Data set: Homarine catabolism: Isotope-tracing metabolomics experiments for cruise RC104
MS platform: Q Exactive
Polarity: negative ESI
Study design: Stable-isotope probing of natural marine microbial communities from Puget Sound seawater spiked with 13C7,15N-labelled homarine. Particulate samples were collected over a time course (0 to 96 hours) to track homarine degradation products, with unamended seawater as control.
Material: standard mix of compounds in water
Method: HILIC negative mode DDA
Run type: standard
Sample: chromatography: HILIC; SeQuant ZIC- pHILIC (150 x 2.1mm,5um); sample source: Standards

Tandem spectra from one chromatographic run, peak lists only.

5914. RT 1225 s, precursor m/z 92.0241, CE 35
50.0024;53
65.0133;999
92.0242;577

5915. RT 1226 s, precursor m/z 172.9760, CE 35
65.0134;68
67.0290;44
74.9926;470
90.9702;115
91.0290;54
106.0399;47
119.0239;73
131.0355;48
131.0816;575
132.0557;145
132.9834;999
146.0352;98
146.0714;40
154.9466;70
154.9588;193
172.9762;907

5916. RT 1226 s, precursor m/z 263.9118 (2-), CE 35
60.9918;76
65.6242;83
74.9927;77
202.9481;289
203.4482;105
215.9374;632
216.4382;155
224.9427;887
224.9544;239
225.4428;384
228.9267;327
229.4278;102
237.4219;89
237.9323;999
238.4325;385
246.9382;195
250.4117;94
250.9103;228
250.9223;639
250.9343;110
251.4225;271
251.4355;79
259.4283;214
259.9272;479
260.4278;186
263.9119;291
272.9169;203
307.8997;78

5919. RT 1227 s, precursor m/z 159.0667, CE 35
65.0133;519
74.9926;999
75.9932;58
76.9903;146
77.0133;46
78.9177;719
89.0132;75
90.0085;45
90.9701;44
91.0290;127
92.9661;44
93.0527;223
97.0648;53
105.0446;54
106.0399;781
115.0753;73
116.0243;53
118.0400;268
119.0478;162
132.0194;57
132.0557;505
132.9832;91
133.0397;48
133.0509;51
135.9816;96
140.9646;97
159.0668;647

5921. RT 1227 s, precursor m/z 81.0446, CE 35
64.0181;45
65.0133;175
68.9977;9
75.0822;9
81.0446;999

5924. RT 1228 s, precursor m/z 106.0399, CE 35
64.0181;113
65.0133;157
79.0290;8
106.0399;999

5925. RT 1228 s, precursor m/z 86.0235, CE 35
57.3421;43
66.2478;48
66.2701;46
66.4236;50
68.2525;49
77.8323;49
82.2144;45
86.0235;999

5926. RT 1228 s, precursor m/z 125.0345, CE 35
58.0286;261
65.9974;601
67.0289;585
74.8976;198
82.0286;207
83.0240;317
94.0517;208
97.0396;295
125.0347;999

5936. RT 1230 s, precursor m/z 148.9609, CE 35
74.9926;560
148.9610;999

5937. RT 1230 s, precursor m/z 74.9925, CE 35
74.9926;999

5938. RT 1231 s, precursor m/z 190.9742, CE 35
74.9927;6
90.9702;15
132.9832;14
150.9586;12
164.9387;38
190.9743;999

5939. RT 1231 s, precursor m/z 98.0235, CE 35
61.0752;15
66.0085;31
70.0288;22
71.9166;18
80.0241;21
98.0236;999

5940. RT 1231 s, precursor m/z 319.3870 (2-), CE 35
244.9335;550
245.4331;593
245.9327;748
254.4499;295
257.9233;768
257.9393;278
258.4236;779
258.9222;344
266.9417;999
267.4282;579
267.9408;315
270.9137;480
271.4134;576
271.9124;439
279.9185;799
280.4179;638
280.9146;366
284.4033;719
284.4200;280
284.9027;450
292.9053;401
292.9212;779
293.4084;807
293.9059;295
296.8974;289
306.3973;303
310.9317;288
310.9524;302

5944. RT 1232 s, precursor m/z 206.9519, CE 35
74.9926;10
132.9834;61
188.9417;5
206.9520;999

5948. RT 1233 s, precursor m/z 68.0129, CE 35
50.0025;337
65.9973;26
68.0130;999

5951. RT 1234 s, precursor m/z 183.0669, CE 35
65.0132;221
71.9265;127
74.9926;418
76.9901;371
81.9219;121
89.0133;173
89.9046;143
93.0943;117
141.0007;133
142.1104;132
142.9622;260
143.0479;556
145.1724;128
156.0558;908
157.0510;146
160.9728;145
183.0672;999

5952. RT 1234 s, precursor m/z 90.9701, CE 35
50.0025;61
59.9661;10
68.9999;10
69.0455;8
74.9896;104
84.9979;7
90.9702;999

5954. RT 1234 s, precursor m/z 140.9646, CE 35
63.9613;52
74.9926;999

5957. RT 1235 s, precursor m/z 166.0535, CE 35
65.0133;28
65.9974;22
67.0290;21
74.9474;18
74.9927;50
79.9562;440
80.9640;28
81.0445;32
82.0285;28
82.0399;45
97.0397;67
109.0397;26
120.1257;18
123.0554;31
123.0668;21
124.0506;108
125.0351;22
136.0513;18
150.0075;18
162.1578;19
166.0538;999

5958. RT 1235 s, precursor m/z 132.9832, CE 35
65.0133;7
74.9926;79
91.0290;9
93.0001;11
106.0399;6
132.9834;999

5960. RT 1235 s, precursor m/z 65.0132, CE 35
64.0055;24
64.9691;6
65.0133;999

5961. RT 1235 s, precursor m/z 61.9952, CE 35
60.9919;9
61.9872;999
61.9953;539

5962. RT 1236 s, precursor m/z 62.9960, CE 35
62.9962;999

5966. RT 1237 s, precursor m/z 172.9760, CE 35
65.0134;71
74.9926;476
90.9702;131
91.0290;47
105.0447;43
106.0399;42
119.0242;49
130.0401;42
131.0816;243
132.0559;146
132.9834;999
146.0350;87
154.9469;81
154.9590;216
172.9762;879

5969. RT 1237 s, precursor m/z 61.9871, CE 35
60.9920;8
61.9872;999
61.9953;524

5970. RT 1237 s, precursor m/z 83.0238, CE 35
65.0133;16
65.9973;5
83.0239;999

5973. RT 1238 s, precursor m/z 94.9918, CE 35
76.9688;999
94.9918;410

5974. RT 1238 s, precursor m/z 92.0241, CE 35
50.0025;53
65.0133;999
92.0242;595

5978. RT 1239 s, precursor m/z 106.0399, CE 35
64.0181;114
65.0133;158
79.0289;7
106.0399;999

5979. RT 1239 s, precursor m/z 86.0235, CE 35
54.8133;46
63.5381;48
64.2543;39
66.2405;44
67.9999;40
68.0130;59
73.7677;45
86.0236;999

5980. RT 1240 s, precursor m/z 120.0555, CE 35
61.9871;15
65.0133;50
65.9974;13
79.0290;57
92.0239;10
93.0082;13
94.9919;77
105.0320;19
108.1416;9
120.0557;999

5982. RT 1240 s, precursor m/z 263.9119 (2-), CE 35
65.8656;57
66.2245;56
74.9928;100
129.6929;62
202.9476;375
215.9373;599
216.4375;170
224.4548;102
224.9426;999
225.4435;233
226.9778;66
228.9270;189
237.9323;779
238.4329;320
246.9379;128
250.4131;160
250.9104;163
250.9223;756
251.4224;317
259.4285;239
259.9263;381
260.4275;96
263.9112;285
269.7640;57
272.4181;78
272.9169;146
273.4180;81
431.1984;61

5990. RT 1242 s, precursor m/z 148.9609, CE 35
74.9926;545
148.9610;999

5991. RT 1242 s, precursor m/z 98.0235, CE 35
53.0516;16
66.0086;23
67.9514;13
70.0286;32
71.0741;16
80.0243;34
89.9378;15
98.0236;999

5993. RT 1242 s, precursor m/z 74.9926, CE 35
74.9926;999

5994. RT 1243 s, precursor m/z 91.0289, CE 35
50.0024;250
64.0182;51
65.0135;34
68.9646;31
74.9896;518
91.0290;999

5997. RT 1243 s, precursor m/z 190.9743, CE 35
74.9925;8
90.9702;15
132.9835;11
150.9588;13
164.9388;38
172.9640;7
190.9744;999

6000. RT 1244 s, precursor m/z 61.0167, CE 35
60.9919;999

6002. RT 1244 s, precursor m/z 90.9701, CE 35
50.0025;67
60.0368;7
64.0056;8
64.0180;16
67.0652;10
74.9896;105
90.9702;999

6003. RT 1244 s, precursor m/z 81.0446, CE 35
64.0181;51
65.0133;167
78.9580;10
81.0446;999

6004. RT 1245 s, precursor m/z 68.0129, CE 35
50.0024;359
65.9974;31
68.0130;999

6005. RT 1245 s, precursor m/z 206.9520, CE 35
74.9927;9
132.9834;65
206.9521;999

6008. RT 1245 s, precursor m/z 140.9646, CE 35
63.9613;42
74.9926;999

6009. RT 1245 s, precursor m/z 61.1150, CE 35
60.9919;999

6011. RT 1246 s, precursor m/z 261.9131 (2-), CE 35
60.9920;74
74.9928;255
81.3975;77
82.1023;73
159.9546;88
177.9904;70
215.9372;138
221.2546;227
222.9438;171
224.9426;114
231.9495;142
235.9333;347
236.4353;103
244.9398;202
248.9245;198
249.4238;80
257.9290;999
258.4297;268
261.9132;819
270.9186;331
271.4194;94
273.4682;78
274.9070;102
279.9233;90
381.9514;91
426.0025;74
428.8894;85
505.6612;74

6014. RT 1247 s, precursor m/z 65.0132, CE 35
64.0055;18
65.0134;999

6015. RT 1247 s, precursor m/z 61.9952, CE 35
60.9920;10
61.9872;999
61.9953;520

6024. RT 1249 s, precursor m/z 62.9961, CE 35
60.9920;6
62.9962;999

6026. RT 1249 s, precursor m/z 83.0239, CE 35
65.0133;22
65.9973;6
68.0004;7
83.0239;999

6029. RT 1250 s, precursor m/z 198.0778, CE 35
65.0133;322
68.9302;102
74.9926;522
75.0308;128
93.0334;221
116.1152;99
129.0449;175
130.0401;251
132.9832;653
141.0006;117
144.0559;169
156.0558;160
157.0514;265
171.0670;999
172.9763;815
198.0778;370

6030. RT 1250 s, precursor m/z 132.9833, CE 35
65.0133;13
74.9926;79
82.0397;6
91.0291;16
92.0243;6
92.0322;6
93.0000;14
106.0400;15
132.9834;999
